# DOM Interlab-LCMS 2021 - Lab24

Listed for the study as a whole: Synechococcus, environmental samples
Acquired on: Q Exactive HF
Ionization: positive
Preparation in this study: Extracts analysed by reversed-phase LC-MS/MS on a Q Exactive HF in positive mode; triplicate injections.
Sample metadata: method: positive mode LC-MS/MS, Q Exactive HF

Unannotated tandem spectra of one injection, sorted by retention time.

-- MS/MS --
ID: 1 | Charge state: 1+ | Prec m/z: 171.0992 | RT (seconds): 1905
m/z|intensity (%)
53.9042|5
65.0670|6
83.0855|12
93.0700|6
97.0650|8
109.9407|5
111.0441|7
111.0808|9
125.0960|12
171.0993|100

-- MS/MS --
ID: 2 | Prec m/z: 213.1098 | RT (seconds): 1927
m/z|intensity (%)
84.0944|8
103.8885|8
130.8795|8
135.9943|8
208.7781|7
213.1100|100

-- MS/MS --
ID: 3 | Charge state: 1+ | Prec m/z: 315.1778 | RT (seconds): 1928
m/z|intensity (%)
53.9199|3
63.9575|4
92.9267|3
304.1745|11
315.1779|100

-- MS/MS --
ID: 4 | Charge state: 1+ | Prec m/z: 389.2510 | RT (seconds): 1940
m/z|intensity (%)
66.9912|3
215.0595|24
215.1971|3
247.0365|3
304.1675|12
386.0014|3
389.2514|100

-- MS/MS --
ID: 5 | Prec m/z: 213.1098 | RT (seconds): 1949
m/z|intensity (%)
54.0632|6
62.0303|5
67.8886|5
73.0118|5
213.1100|100

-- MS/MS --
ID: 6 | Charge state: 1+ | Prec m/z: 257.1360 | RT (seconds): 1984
m/z|intensity (%)
67.9553|5
219.8494|10
257.1362|100

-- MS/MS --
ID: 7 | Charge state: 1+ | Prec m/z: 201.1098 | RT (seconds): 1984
m/z|intensity (%)
81.0699|6
112.9359|6
118.9239|5
123.1168|13
131.9926|6
133.1012|9
135.0079|5
151.0756|8
201.1105|100

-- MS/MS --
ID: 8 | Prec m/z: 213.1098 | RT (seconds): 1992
m/z|intensity (%)
75.1077|6
82.9054|5
130.9366|8
140.8783|6
213.1101|100

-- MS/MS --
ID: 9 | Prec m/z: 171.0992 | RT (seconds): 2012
m/z|intensity (%)
62.0290|5
69.0700|7
83.0855|9
84.9372|4
89.0709|5
101.1212|5
107.0855|6
111.0807|6
124.8362|4
130.9755|5
135.1169|6
171.0992|100

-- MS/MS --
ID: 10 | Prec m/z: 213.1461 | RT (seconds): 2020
m/z|intensity (%)
122.1105|4
159.1530|4
213.1462|100

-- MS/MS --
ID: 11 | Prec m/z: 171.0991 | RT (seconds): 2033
m/z|intensity (%)
58.0124|4
69.0700|10
83.0855|6
89.0710|7
93.0699|6
111.0806|7
125.0960|9
135.1168|9
153.0912|8
153.1274|5
171.0993|100

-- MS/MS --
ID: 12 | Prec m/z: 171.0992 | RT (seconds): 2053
m/z|intensity (%)
69.0701|9
78.0850|5
83.0857|10
89.0711|10
100.1184|5
101.9509|5
109.8875|4
111.0806|9
115.0317|5
125.0963|6
153.0914|10
154.0864|10
156.1093|5
171.0993|100

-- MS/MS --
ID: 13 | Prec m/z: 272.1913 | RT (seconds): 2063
m/z|intensity (%)
203.1022|6
215.9200|36
272.1911|100

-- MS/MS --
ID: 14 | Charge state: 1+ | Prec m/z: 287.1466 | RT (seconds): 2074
m/z|intensity (%)
51.0036|8
69.0699|14
111.1167|17
140.8236|9
144.1121|9
194.0419|10
227.9739|9
287.1467|100

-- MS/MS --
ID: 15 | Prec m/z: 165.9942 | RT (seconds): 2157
m/z|intensity (%)
59.0494|2
73.0649|7
83.9411|2
87.0442|3
101.9517|5
119.9623|21
120.0889|1
122.0194|4
124.9679|2
133.9416|2
137.9730|5
142.9783|100
148.0839|1
149.0597|1
149.1174|1
156.9576|24
160.9888|22
165.9943|1

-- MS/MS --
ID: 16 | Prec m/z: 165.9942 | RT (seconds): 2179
m/z|intensity (%)
59.0495|5
73.0649|11
83.9411|2
87.0443|4
101.9516|5
119.9623|19
120.0890|3
122.0193|5
124.9677|3
125.0190|2
133.9416|2
137.9730|6
142.9783|100
148.0840|3
149.1173|2
156.9576|25
160.9888|22
165.9936|2

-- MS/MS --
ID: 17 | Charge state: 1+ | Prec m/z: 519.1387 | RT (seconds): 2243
m/z|intensity (%)
91.0573|18
142.0916|8
167.0557|45
202.2583|7
218.9928|11
219.0031|9
239.0946|8
249.7647|7
281.0514|14
299.0619|100
299.2351|7
304.1743|8
344.0919|8
344.9756|26
362.1998|7
415.0361|9
